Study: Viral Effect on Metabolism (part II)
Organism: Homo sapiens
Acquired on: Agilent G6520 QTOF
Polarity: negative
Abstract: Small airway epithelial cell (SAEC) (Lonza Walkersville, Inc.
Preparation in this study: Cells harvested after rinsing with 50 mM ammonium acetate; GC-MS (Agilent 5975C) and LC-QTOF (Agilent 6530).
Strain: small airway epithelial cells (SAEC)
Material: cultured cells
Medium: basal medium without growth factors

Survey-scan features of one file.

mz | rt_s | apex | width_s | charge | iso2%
286.048 | 7 | 1.0e3 | 8 | - | -
291.100 | 8 | 1.6e3 | 9 | - | -
372.110 | 10 | 1.0e3 | 27 | - | -
221.028 | 11 | 1.7e3 | 4 | - | -
235.041 | 12 | 1.5e3 | 11 | - | -
208.936 | 12 | 1.3e3 | 10 | - | -
287.101 | 13 | 1.2e3 | 22 | - | -
248.051 | 14 | 1.6e3 | 5 | - | -
263.099 | 15 | 1.2e3 | 16 | - | -
301.071 | 16 | 1.0e3 | 24 | - | -
271.020 | 17 | 1.6e3 | 22 | - | -
352.040 | 17 | 1.2e3 | 15 | - | -
291.100 | 24 | 1.5e3 | 30 | - | -
208.934 | 24 | 1.4e3 | 29 | - | -
305.023 | 26 | 1.3e3 | 16 | - | -
210.919 | 26 | 1.2e3 | 16 | - | -
448.263 | 26 | 1.2e3 | 17 | - | -
213.184 | 26 | 1.0e3 | 15 | - | -
307.011 | 27 | 1.7e3 | 30 | - | -
194.986 | 27 | 1.2e3 | 24 | - | -
347.012 | 28 | 1.4e3 | 60 | - | -
312.987 | 32 | 1.2e3 | 29 | - | -
263.043 | 33 | 2.3e3 | 26 | - | -
265.024 | 33 | 1.1e3 | 20 | - | -
263.104 | 34 | 1.0e3 | 4 | - | -
327.015 | 39 | 1.8e3 | 65 | - | -
265.027 | 39 | 1.2e3 | 16 | - | -
344.986 | 41 | 1.2e3 | 10 | - | -
248.050 | 42 | 1.8e3 | 16 | - | -
286.047 | 43 | 1.2e3 | 35 | - | -
352.037 | 46 | 1.4e3 | 91 | - | -
186.973 | 46 | 1.1e3 | 22 | - | -
235.044 | 46 | 1.0e3 | 24 | - | -
432.262 | 47 | 1.1e3 | 64 | - | -
194.054 | 48 | 1.3e3 | 12 | - | -
341.028 | 49 | 1.5e3 | 65 | - | -
312.983 | 50 | 1.2e3 | 7 | - | -
271.020 | 51 | 1.4e3 | 16 | - | -
287.101 | 51 | 1.4e3 | 25 | - | -
263.103 | 51 | 1.2e3 | 14 | - | -
286.045 | 51 | 1.1e3 | 18 | - | -
165.024 | 52 | 1.1e3 | 19 | - | -
248.052 | 53 | 1.8e3 | 31 | - | -
291.099 | 54 | 1.6e3 | 21 | - | -
276.049 | 57 | 1.3e3 | 60 | - | -
258.921 | 57 | 1.1e3 | 28 | - | -
307.015 | 58 | 1.5e3 | 8 | - | -
344.984 | 60 | 1.2e3 | 10 | - | -
448.262 | 61 | 1.1e3 | 46 | - | -
312.986 | 63 | 1.4e3 | 29 | - | -
263.041 | 65 | 2.4e3 | 44 | - | -
430.976 | 65 | 1.5e3 | 22 | - | -
316.063 | 65 | 1.0e3 | 22 | - | -
345.089 | 66 | 1.7e3 | 47 | - | -
289.073 | 68 | 1.4e3 | 83 | - | -
186.973 | 69 | 1.3e3 | 25 | - | -
397.136 | 69 | 1.1e3 | 48 | - | -
250.976 | 69 | 1.1e3 | 9 | - | -
196.994 | 70 | 1.3e3 | 34 | - | -
372.110 | 71 | 1.1e3 | 71 | - | -
448.262 | 71 | 1.1e3 | 19 | - | -
212.074 | 71 | 1.0e3 | 37 | - | -
165.021 | 72 | 1.5e3 | 58 | - | -
286.047 | 72 | 1.0e3 | 50 | - | -
280.984 | 73 | 2.8e3 | 48 | - | -
344.985 | 73 | 1.2e3 | 12 | - | -
293.178 | 74 | 9.9e2 | 42 | - | -
258.920 | 75 | 1.0e3 | 33 | - | -
444.972 | 76 | 1.7e3 | 43 | - | -
307.013 | 77 | 1.7e3 | 23 | - | -
334.146 | 77 | 1.2e3 | 11 | - | -
194.942 | 78 | 1.5e3 | 8 | - | -
344.991 | 78 | 1.2e3 | 23 | - | -
271.022 | 80 | 1.5e3 | 17 | - | -
325.184 | 81 | 1.6e3 | 52 | 1 | -
265.026 | 81 | 1.4e3 | 31 | - | -
430.974 | 83 | 1.8e3 | 51 | - | -
156.952 | 83 | 1.1e3 | 30 | - | -
365.264 | 84 | 1.5e3 | 12 | - | -
208.935 | 84 | 1.4e3 | 59 | - | -
544.968 | 85 | 1.3e3 | 15 | - | -
263.102 | 85 | 1.1e3 | 9 | - | -
156.955 | 85 | 9.9e2 | 9 | - | -
316.062 | 86 | 1.1e3 | 13 | - | -
394.974 | 90 | 1.6e3 | 24 | - | -
444.975 | 90 | 1.2e3 | 7 | - | -
448.258 | 90 | 1.0e3 | 25 | - | -
194.986 | 91 | 1.3e3 | 53 | - | -
276.048 | 91 | 1.3e3 | 35 | - | -
347.085 | 91 | 1.1e3 | 35 | - | -
271.018 | 92 | 1.6e3 | 14 | - | -
116.996 | 92 | 1.1e3 | 5 | - | -
287.102 | 93 | 1.3e3 | 22 | - | -
344.989 | 94 | 1.1e3 | 6 | - | -
391.083 | 95 | 9.9e2 | 33 | - | -
305.026 | 95 | 9.9e2 | 34 | - | -
248.052 | 96 | 1.8e3 | 18 | - | -
312.986 | 97 | 1.2e3 | 16 | - | -
269.247 | 99 | 1.7e3 | 76 | - | -
194.939 | 99 | 1.5e3 | 65 | - | -
